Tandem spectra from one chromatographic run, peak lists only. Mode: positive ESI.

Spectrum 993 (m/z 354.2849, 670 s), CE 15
strong (>30%): 217.8371 229.0429 230.1331 286.1051

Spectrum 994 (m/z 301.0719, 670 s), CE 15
strong (>30%): 133.0887 140.0588 178.1356 186.1019 200.1474 204.1744 211.1015 213.0978 218.1533 255.1581
medium (5-30%): 144.0694 170.0747 244.1297 255.1507

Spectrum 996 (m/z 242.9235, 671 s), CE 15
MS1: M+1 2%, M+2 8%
strong (>30%): 124.0873 136.0869 147.0827 161.9059 162.1015 162.9998 165.8647 172.0724 180.0908 187.1285 191.8208 195.8362 197.2007 230.7955

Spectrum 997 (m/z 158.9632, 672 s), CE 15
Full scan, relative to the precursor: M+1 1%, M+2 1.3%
strong (>30%): 120.0914 130.0429 133.0720 134.0713

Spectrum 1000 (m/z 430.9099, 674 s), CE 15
strong (>30%): 149.0233 158.9646 311.2950 342.1999 389.0549 408.8857
medium (5-30%): 141.8279 163.1468 184.8837 229.0729 231.1360 260.9326 312.2922 343.2268

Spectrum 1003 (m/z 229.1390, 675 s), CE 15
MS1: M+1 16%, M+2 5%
strong (>30%): 111.0250 123.9691 135.0921 145.0759 147.1023 149.0829 150.1080 161.1042 172.0860 172.1072 175.1224 189.1130 197.0673 229.1356

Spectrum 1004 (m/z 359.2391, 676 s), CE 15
strong (>30%): 359.2378
medium (5-30%): 133.0736 173.8880 230.1605 237.0950 265.1051 295.9175 315.1416 332.1149
weak (<5%): 255.9437

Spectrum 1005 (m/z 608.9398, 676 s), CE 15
strong (>30%): 268.0020 283.0467 355.0672 412.4024 541.6597 606.4847
medium (5-30%): 186.9624 221.0814 268.8533 289.0590 355.0239 415.0284 567.7086 577.8959

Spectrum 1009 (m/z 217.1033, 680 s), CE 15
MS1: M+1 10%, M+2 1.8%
strong (>30%): 107.0851 108.0546 144.1556 145.0737 156.0604 159.0928 162.0862 162.1240 176.1153 184.0867 186.1027 200.0930 206.9792 217.1021

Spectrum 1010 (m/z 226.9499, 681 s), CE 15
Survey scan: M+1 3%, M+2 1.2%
strong (>30%): 120.0257 184.0838 185.1142 200.1100 203.0519
medium (5-30%): 123.0921 133.0656 143.0615 148.0875 182.0759 184.8910 187.0301 203.1197 211.0583

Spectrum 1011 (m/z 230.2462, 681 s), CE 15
strong (>30%): 105.0425 110.0634 116.0623 124.0873 137.0868 145.0787 159.0931 161.1209 173.1061 174.1048 175.1300 191.1241 200.1043 214.1571

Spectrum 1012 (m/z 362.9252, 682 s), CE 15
strong (>30%): 105.0699 109.0301 135.0981 168.0808 175.1243 201.1021 232.1109 238.1261 252.1197 311.0784 326.8199 344.2013 345.3060

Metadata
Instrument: Waters SYNAPT G2-S
